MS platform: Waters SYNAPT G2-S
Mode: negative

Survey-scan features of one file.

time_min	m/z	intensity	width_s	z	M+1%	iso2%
10.91	821.526	3.4e3	49	-	-	-
10.93	887.560	3.6e4	67	1	45	-
10.95	746.559	2.0e3	175	-	-	-
10.98	841.501	4.3e3	49	-	-	-
11.01	928.580	3.3e3	47	1	26	-
11.01	795.514	2.2e3	28	-	-	-
11.01	770.561	2.0e3	80	-	-	-
11.03	800.542	5.5e3	62	-	-	-
11.03	851.560	4.5e3	174	-	-	-
11.03	506.324	2.4e3	6	-	-	-
11.03	869.519	2.4e3	50	1	54	-
11.03	822.526	2.0e3	32	-	-	-
11.05	793.510	2.3e3	21	-	-	-
11.05	907.531	2.3e3	54	-	-	-
11.06	796.518	2.3e3	16	-	-	-
11.08	872.545	2.5e3	35	-	-	-
11.08	871.549	2.2e3	11	-	-	-
11.08	842.507	2.1e3	45	-	-	-
11.08	719.527	2.1e3	16	-	-	-
11.10	840.484	2.2e3	23	-	-	-
11.11	480.309	5.8e3	5	1	25	-
11.11	840.571	1.7e3	38	-	-	-
11.13	776.549	3.1e3	60	1	34	-
11.13	817.559	2.5e3	56	-	-	-
11.13	772.521	2.4e3	76	-	-	-
11.13	796.538	1.8e3	11	-	-	-
11.15	337.310	3.2e3	10	1	29	-
11.15	795.516	2.9e3	36	-	-	-
11.15	868.518	2.7e3	56	-	-	-
11.15	761.475	2.7e3	47	-	-	-
11.15	719.484	2.3e3	20	-	-	-
11.17	811.531	3.2e3	45	-	-	-
11.17	792.516	1.8e3	53	-	-	-
11.17	779.485	1.8e3	39	-	-	-
11.19	900.558	2.8e4	53	1	52	16
11.19	926.573	1.6e4	53	1	53	-
11.19	824.543	1.3e4	152	1	48	-
11.19	744.551	1.3e4	183	1	46	-
11.19	838.556	4.2e3	60	1	46	-
11.19	839.484	3.9e3	28	-	-	-
